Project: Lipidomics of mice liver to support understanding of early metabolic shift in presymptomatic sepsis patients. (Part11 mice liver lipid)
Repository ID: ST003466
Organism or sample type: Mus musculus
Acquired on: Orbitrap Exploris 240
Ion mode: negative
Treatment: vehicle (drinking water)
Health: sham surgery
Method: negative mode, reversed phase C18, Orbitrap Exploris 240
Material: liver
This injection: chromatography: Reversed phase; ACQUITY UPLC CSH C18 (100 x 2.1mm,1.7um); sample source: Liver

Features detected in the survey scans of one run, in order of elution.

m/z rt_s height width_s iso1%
442.893 810 7.0e4 10 -
504.864 811 1.2e5 16 -
463.896 811 7.6e4 7 -
905.228 812 3.2e5 3 82
964.211 812 2.7e5 3 -
728.560 812 2.2e5 5 54
744.139 812 1.8e5 3 71
868.643 812 1.2e5 5 -
594.122 812 1.1e5 3 -
436.876 812 1.0e5 22 -
452.922 812 9.2e4 16 -
367.906 812 8.0e4 21 -
815.178 812 4.5e5 3 77
840.656 812 8.4e4 3 -
316.948 813 2.5e5 18 -
238.932 813 1.3e5 16 -
572.851 813 1.1e5 10 -
520.910 813 7.5e4 10 -
1120.143 814 1.7e5 3 -
362.940 814 1.2e5 16 -
893.155 814 2.6e5 3 -
814.640 814 1.6e5 3 -
803.106 815 4.3e5 4 74
1231.203 815 3.5e5 8 -
894.156 815 3.3e5 3 64
1154.188 815 2.2e5 3 -
1055.619 816 4.5e5 5 64
1254.148 816 4.3e5 5 78
203.074 816 3.7e5 4 -
1252.148 816 2.9e5 5 110
676.588 816 2.3e5 3 -
941.636 816 1.9e5 5 -
1016.196 816 1.7e5 3 -
973.646 816 1.5e5 4 -
1041.634 816 1.4e5 4 -
201.071 816 3.5e5 3 -
983.618 816 3.2e5 5 87
1293.236 816 3.1e5 3 103
1286.283 816 2.9e5 5 87
942.648 816 2.8e5 5 48
1123.607 816 2.8e5 5 39
1129.625 816 2.2e5 4 42
1186.266 816 2.1e5 3 -
909.637 816 1.8e5 5 -
1051.605 816 1.8e5 5 -
971.653 816 1.8e5 5 -
1191.592 816 1.5e5 5 -
874.664 817 3.1e5 5 46
1086.128 817 3.1e5 4 70
1085.128 817 2.6e5 5 -
1300.166 817 2.6e5 4 127
1187.749 817 2.1e5 4 106
1299.167 817 1.9e5 4 -
1009.622 817 1.7e5 5 74
227.495 817 1.6e5 5 -
1119.595 817 1.1e5 5 -
1290.170 818 1.9e5 3 -
957.604 818 1.8e5 3 -
1217.256 818 1.7e5 4 -
834.622 818 1.6e5 3 -
1289.170 818 1.4e5 6 -
1045.590 818 1.3e5 5 -
730.575 818 9.6e4 3 -
961.618 818 3.9e5 5 59
821.630 818 3.8e5 5 -
1029.605 818 3.3e5 5 -
889.617 818 3.0e5 4 51
1035.621 818 2.7e5 5 67
944.204 818 2.0e5 3 -
593.122 818 2.0e5 6 58
1097.592 818 1.7e5 6 -
907.228 818 1.4e5 3 -
861.184 818 1.4e5 3 -
906.229 818 1.4e5 3 -
844.643 818 1.3e5 5 -
1019.579 818 8.6e4 3 -
1229.206 819 3.5e5 9 98
860.638 819 3.2e5 7 82
657.512 819 2.3e5 3 39
941.204 819 2.0e5 3 92
1099.194 819 1.7e5 4 -
1103.608 819 1.2e5 4 -
1052.610 819 1.2e5 5 -
863.182 819 1.1e5 3 -
968.222 819 9.8e4 3 -
1234.198 819 8.0e4 3 -
729.474 819 3.8e5 3 38
1232.202 819 2.5e5 9 -
1153.187 819 2.4e5 9 76
1151.188 819 2.0e5 8 105
725.499 819 1.6e5 3 -
1097.202 819 1.2e5 7 -
271.007 819 8.3e4 16 -
928.625 819 8.1e4 5 -
204.974 819 7.4e4 4 -
565.281 820 9.5e4 16 33
1227.225 820 8.6e4 4 99
1160.239 821 1.6e5 5 93
1159.238 821 1.2e5 4 -
780.591 821 1.5e5 4 52
